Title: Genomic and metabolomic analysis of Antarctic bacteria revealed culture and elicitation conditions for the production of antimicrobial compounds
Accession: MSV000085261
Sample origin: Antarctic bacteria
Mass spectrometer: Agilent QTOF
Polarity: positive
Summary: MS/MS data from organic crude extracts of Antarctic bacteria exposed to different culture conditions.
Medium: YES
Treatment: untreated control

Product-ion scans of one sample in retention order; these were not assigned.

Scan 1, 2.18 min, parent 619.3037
133.0307 355
155.0166 580
233.7947 613
243.2248 621
352.0733 544
416.1994 732
463.2154 470
479.0470 893
479.2496 314
497.3295 471
499.3267 999
507.1548 902
513.7719 520
563.8085 968
583.3365 467
584.3149 442
611.2413 435

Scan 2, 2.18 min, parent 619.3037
105.0255 119
130.0131 146
137.0397 266
162.9475 106
172.0475 98
190.1206 103
192.9884 95
195.0075 126
198.0800 88
205.0608 88
239.0267 176
341.1070 91
352.1295 105
367.1516 81
381.1244 133
463.2008 99
499.3168 999
500.3145 383
500.3424 138
501.3230 123
539.3157 218
566.2201 117

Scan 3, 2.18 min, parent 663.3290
109.0513 642
142.8829 255
192.9207 190
221.0564 221
239.0247 441
271.9581 505
282.0941 999
306.0712 264
311.2230 192
373.1619 379
442.8791 171
489.1878 183
513.2327 209
543.3432 484
607.3663 254
659.9956 265
660.4141 220

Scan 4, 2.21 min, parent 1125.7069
128.1421 26
383.2205 32
465.3387 12
467.2370 31
495.3373 12
667.3568 8
736.4398 32
759.1174 7
843.4713 24
845.4541 20
851.2686 14
962.5624 8
1041.4249 15
1089.6641 17
1097.7032 37
1107.7183 18
1110.6630 16
1118.7056 13
1125.7130 999

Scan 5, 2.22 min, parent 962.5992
254.1595 68
547.2547 25
735.6934 16
934.4232 41
962.6061 999

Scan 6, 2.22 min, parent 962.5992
586.3589 79
615.3308 185
642.3707 55
691.2924 78
700.5414 27
732.4332 32
834.1301 40
866.9390 37
962.6021 999

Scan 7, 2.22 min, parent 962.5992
133.0663 87
212.0922 71
317.1301 119
450.3010 41
528.6884 10
589.3768 30
691.3005 42
701.4330 45
844.5176 20
863.4810 43
873.5825 39
948.5932 38
962.6058 999

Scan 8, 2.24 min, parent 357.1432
62.9795 892
69.0300 316
70.0742 999
86.1017 182
93.0742 675
105.0321 678
105.0699 446
140.0385 166
145.0708 316
174.0607 854
176.1497 709
177.0722 305
181.0820 402
182.0887 209
195.0993 288
202.0745 453
220.0959 339
222.1011 240
245.0736 375
258.1243 190
270.0984 320
341.1559 301

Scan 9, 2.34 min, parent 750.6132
109.1019 16
135.1205 33
147.0815 11
149.1314 37
150.0515 110
151.0543 13
175.1443 20
177.1633 21
191.1743 18
219.1232 13
231.2061 16
328.2242 22
340.2320 14
341.2240 26
342.2312 12
508.4126 16
533.4138 17
558.4233 22
568.4613 18
599.4455 14
716.5910 19
750.6183 999

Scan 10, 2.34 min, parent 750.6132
81.0687 39
109.1013 65
137.1293 94
149.1319 41
150.0554 285
151.0558 61
164.0769 36
171.1162 55
177.1636 58
191.1802 43
259.2427 50
301.2861 44
313.1990 38
327.3080 50
436.3260 37
461.3368 43
519.3869 37
535.4266 39
558.4238 49
680.5332 39
732.5941 66
750.6200 999

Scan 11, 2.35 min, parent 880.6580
808.6094 6
818.6688 19
826.5138 6
827.6478 6
847.2288 10
876.8528 8
877.6310 8
880.6681 999

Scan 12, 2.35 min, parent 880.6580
146.1699 8
558.3499 7
603.3311 5
826.6309 6
827.5978 9
841.2217 10
844.6551 6
862.6452 10
862.6733 10
863.6584 9
863.8770 7
880.6646 999

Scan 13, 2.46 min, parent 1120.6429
745.4613 10
953.4429 8
1078.2517 12
1113.3229 9
1120.6516 999

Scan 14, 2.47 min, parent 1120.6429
1084.6316 5
1113.4376 5
1117.6761 8
1120.6467 999

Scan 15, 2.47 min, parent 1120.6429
354.1943 15
561.3360 8
654.3692 7
675.3234 5
736.4066 9
749.3728 9
903.9045 6
1007.5457 14
1009.5770 5
1020.5597 12
1090.6211 8
1120.6494 999

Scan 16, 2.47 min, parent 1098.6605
72.0829 8
195.0701 9
266.1520 9
294.1390 22
337.9436 12
494.7834 11
569.3129 19
631.4017 13
668.3740 9
696.4343 15
817.7902 7
830.4755 6
843.4710 27
967.5502 5
1052.6586 16
1062.6659 7
1070.6812 14
1080.6317 34
1081.6954 7
1083.6410 6
1094.2183 9
1098.6693 999

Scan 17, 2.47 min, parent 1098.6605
282.1821 32
294.1327 23
318.1891 33
330.1657 67
431.2402 33
567.3983 37
568.3299 39
617.3935 29
632.3909 23
697.4019 34
700.4113 31
716.3733 22
716.4445 23
843.4717 57
845.4708 28
1062.6500 39
1080.6498 153
1081.6433 72
1081.6962 34
1082.6521 32
1082.6864 25
1098.6700 999

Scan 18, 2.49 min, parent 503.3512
73.0435 308
98.0637 374
105.0683 999
106.0718 293
358.2445 121
399.1635 63
415.0275 144
501.3104 98

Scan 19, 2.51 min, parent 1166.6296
1122.6169 5
1150.6621 20
1163.7325 6
1166.6361 999

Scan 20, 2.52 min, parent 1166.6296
451.3909 7
576.3695 32
920.4988 27
923.5261 27
1132.7306 16
1159.2191 18
1166.6365 999

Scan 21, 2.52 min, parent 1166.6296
382.1457 32
617.3511 27
637.4273 54
679.3697 36
754.3708 60
758.4323 46
779.4318 60
793.4015 63
818.7485 23
848.5099 85
946.9032 16
966.4991 53
1038.5070 17
1053.5408 24
1062.5504 55
1094.2700 21
1096.5752 23
1148.6245 25
1150.6493 15
1152.6854 31
1160.4321 26
1166.6261 999

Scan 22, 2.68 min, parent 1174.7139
1174.7046 999

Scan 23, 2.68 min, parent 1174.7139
1174.7043 999

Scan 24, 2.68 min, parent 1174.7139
1020.5423 5
1061.6095 10
1061.6521 6
1156.6832 5
1174.7032 999

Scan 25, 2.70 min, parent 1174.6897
67.9002 6
311.1720 6
785.4686 10
1000.2407 7
1016.6238 7
1174.6987 999

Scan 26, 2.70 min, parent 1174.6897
206.0720 33
371.2086 7
653.3625 6
1043.6121 6
1115.3330 9
1174.7035 999

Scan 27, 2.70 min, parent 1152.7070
138.0899 54
298.1783 16
312.1609 14
522.3077 36
596.3069 8
606.7363 25
639.4019 8
714.4330 45
825.4724 29
843.4739 57
1005.0245 10
1106.7335 19
1132.4546 8
1134.6901 21
1134.7477 10
1135.7357 11
1136.7081 17
1146.1560 17
1147.2223 8
1148.1588 9
1150.0568 9
1152.7174 999

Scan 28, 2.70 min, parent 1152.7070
86.0943 384
282.2410 364
419.2426 313
522.3093 401
532.3385 428
621.3908 999
622.3825 886
639.3875 358
678.4135 283
696.4294 338
714.4319 512
715.4421 323
807.4446 300
821.4952 298
843.4796 835
844.4778 734
1125.7338 327
1134.6832 343
1134.7186 353
1135.6967 659
1135.7312 348
1152.7039 533

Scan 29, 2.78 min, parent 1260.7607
294.1790 11
789.3082 6
878.1415 7
1148.6846 19
1149.6509 16
1149.7041 6
1253.3076 6
1254.3231 6
1254.5190 6
1260.7717 999

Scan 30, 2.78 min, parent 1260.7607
507.4853 6
1035.6115 6
1118.6533 10
1148.6759 51
1149.6801 12
1150.1638 5
1151.6803 6
1153.5417 6
1154.6569 9
1247.1326 6
1254.7759 8
1256.3446 5
1260.7720 999

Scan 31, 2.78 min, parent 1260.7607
654.3698 29
679.4244 24
1020.5567 20
1035.6348 27
1036.6503 21
1087.4476 18
1115.3079 19
1130.6676 15
1148.6854 338
1149.6732 271
1150.6838 69
1194.5206 19
1224.7415 14
1249.5006 16
1254.1793 22
1260.7637 999

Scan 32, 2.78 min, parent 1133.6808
87.0404 23
342.9770 9
853.9664 6
904.8035 21
1077.5035 11
1128.7202 5
1133.6926 999

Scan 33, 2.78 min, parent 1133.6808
117.0901 28
433.2347 14
584.8766 11
601.3815 5
802.5252 12
873.8657 15
1021.6754 15
1127.4774 9
1133.6948 999

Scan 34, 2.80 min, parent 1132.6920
229.2455 21
406.3257 15
495.6848 8
566.2712 8
596.2887 5
622.3281 10
687.9208 5
697.2514 9
736.4076 19
858.4797 7
905.5886 6
942.5683 8
943.5132 9
1002.5693 6
1014.3950 30
1118.7119 8
1118.7639 13
1127.1536 6
1130.2777 6
1131.1432 6
1132.7058 999

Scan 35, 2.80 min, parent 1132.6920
312.1570 27
423.2824 37
496.3242 19
568.2773 20
578.1257 21
605.3820 29
649.3577 21
694.3580 26
733.4548 20
736.4108 30
789.4438 19
795.5069 27
843.4847 22
906.5901 25
987.6269 35
1000.6122 29
1019.5944 20
1019.6330 17
1114.7106 21
1118.7289 20
1128.5812 19
1132.7020 999

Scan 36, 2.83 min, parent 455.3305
455.3341 999

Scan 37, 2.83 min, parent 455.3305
86.0965 481
121.0231 780
172.1101 999

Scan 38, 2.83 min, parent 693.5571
569.0386 7
689.2563 6
689.3930 5
690.0649 8
693.5660 999

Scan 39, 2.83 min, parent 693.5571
108.0451 16
133.0848 29
158.0146 6
188.0737 7
266.1717 11
543.3245 7
580.3818 6
675.3929 11
693.5634 999

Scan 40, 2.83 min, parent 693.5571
86.0916 25
105.0659 15
167.1515 8
174.1331 9
181.0782 11
318.1765 7
335.1998 9
340.1561 17
340.1764 6
341.1767 20
375.2499 9
381.2484 45
382.0323 29
454.3286 28
491.3285 11
559.3150 12
600.0938 6
609.2927 19
639.3403 11
655.4661 6
693.5620 999

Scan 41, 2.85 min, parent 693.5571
605.2311 7
626.8170 8
690.4197 7
693.5649 999

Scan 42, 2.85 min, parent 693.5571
249.1744 7
256.2299 12
369.2535 8
557.2786 6
610.3444 6
657.4253 10
693.5627 999

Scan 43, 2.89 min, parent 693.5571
115.0832 13
132.0986 16
395.1186 9
611.5489 8
663.3151 6
693.5626 999

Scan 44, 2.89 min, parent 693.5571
121.1010 21
123.0386 9
230.0535 19
309.2719 8
323.2544 16
337.7745 8
349.2270 13
363.1726 17
409.2992 12
439.3214 27
463.3721 11
490.3793 18
531.2803 5
537.3406 8
557.3208 9
590.1761 24
591.3754 10
657.4514 6
691.9462 7
693.5638 999

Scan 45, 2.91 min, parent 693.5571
287.9571 11
418.1482 16
529.2542 9
622.3460 29
661.3051 5
690.2837 5
691.4833 5
693.5626 999

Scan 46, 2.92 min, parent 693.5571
62.9790 11
90.0606 16
133.0975 21
149.1330 17
209.0326 16
309.0419 42
311.2888 16
315.1809 10
337.1290 11
380.1835 13
383.1967 10
407.2738 21
448.9203 21
452.2090 11
475.3282 18
538.3281 22
600.1030 7
621.3798 13
659.4228 12
676.5621 9
678.5767 11
693.5602 999

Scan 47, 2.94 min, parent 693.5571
338.0374 25
360.4314 8
546.4124 15
585.9195 31
641.6046 37
650.2114 19
689.2187 7
689.4479 14
689.7203 9
690.0477 20
691.4376 6
693.5604 999

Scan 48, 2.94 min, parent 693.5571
175.1294 49
178.1112 23
206.1272 30
308.2282 49
308.2506 7
324.1553 37
337.7437 58
466.3221 19
484.1306 15
500.4121 26
559.6339 9
561.3448 14
587.3068 19
597.3223 19
608.3049 25
676.7506 14
677.3085 9
689.3752 13
690.4924 5
690.7922 10
690.9365 7
693.5620 999

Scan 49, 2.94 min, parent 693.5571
85.9953 27
115.0873 43
149.0841 46
154.0567 18
221.0798 47
241.2693 36
259.0500 61
289.1586 24
311.2884 64
446.2137 14
451.3339 16
535.3568 24
538.8334 24
607.4017 25
611.3290 49
620.4661 45
621.3796 21
636.4276 24
643.3075 21
689.4206 12
689.5659 15
693.5565 999

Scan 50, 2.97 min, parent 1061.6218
1061.6320 999

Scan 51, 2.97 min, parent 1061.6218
401.1599 5
468.2021 7
604.2704 5
668.4495 8
680.3493 6
817.0388 5
868.5464 7
914.5519 8
1061.6328 999

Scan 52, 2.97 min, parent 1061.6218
157.1169 12
245.0906 6
357.1423 14
372.1614 5
400.1736 9
452.3633 7
478.1435 7
536.2549 6
546.2186 5
559.2902 8
604.2769 8
652.3806 7
668.4382 17
770.4780 8
794.3491 9
797.4717 5
815.4792 7
816.4750 7
868.5592 6
914.5619 10
1043.6324 9
1061.6315 999

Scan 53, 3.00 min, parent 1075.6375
1075.6461 999
1075.8718 7

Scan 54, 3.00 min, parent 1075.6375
471.2141 6
471.2376 7
677.4149 6
714.4385 6
815.5085 7
928.5567 6
1075.6444 999

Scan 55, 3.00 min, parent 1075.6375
87.0419 10
480.3308 6
549.2721 13
561.2470 7
618.2947 10
619.2869 6
668.4418 11
714.4962 7
808.3638 8
815.4786 12
815.4996 7
816.4769 13
882.5740 6
928.5605 14
929.5879 10
1031.6265 7
1059.6239 7
1075.6472 999

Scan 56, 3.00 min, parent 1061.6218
607.5115 20
896.8934 33
923.2823 27
1005.5271 64
1038.9980 72
1056.4624 21
1056.4961 42
1057.4741 20
1060.0956 46
1061.6267 999

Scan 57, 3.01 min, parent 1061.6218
466.3543 11
475.3729 45
588.5454 39
706.4105 27
813.3861 46
850.9474 23
896.5497 60
989.4567 34
1009.1717 24
1014.8692 39
1055.2826 17
1055.6775 26
1061.6283 999

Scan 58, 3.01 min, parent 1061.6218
59.0471 118
175.1307 43
304.1916 113
309.2729 181
489.2388 46
549.2676 49
563.5043 51
571.2849 76
587.5789 34
624.4057 125
647.2776 43
684.3369 68
767.4143 92
793.3272 50
815.5077 60
840.5323 48
896.5426 40
916.4567 128
931.8601 35
990.4861 68
1015.6735 37
1061.6279 999

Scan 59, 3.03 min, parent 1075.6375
175.7900 6
445.8908 9
604.2585 6
815.4673 9
829.4915 20
887.9972 7
927.6046 8
928.5737 10
1027.2144 9
1057.6071 10
1070.7036 6
1071.2242 6
1075.6464 999

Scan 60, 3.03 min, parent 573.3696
302.0483 27
386.7571 6
390.9471 16
431.3010 20
507.2909 18
514.2778 12
569.8547 31
573.3747 999

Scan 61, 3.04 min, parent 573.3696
71.0826 13
76.0639 14
268.8152 18
290.7611 15
346.2250 28
505.2990 9
507.3537 73
510.4341 19
516.4066 43
530.4229 35
571.7454 6
573.3724 999

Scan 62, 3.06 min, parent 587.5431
587.3219 10
587.3840 28
587.5493 999

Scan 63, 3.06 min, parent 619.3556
300.7457 22
519.3713 19
619.3649 999
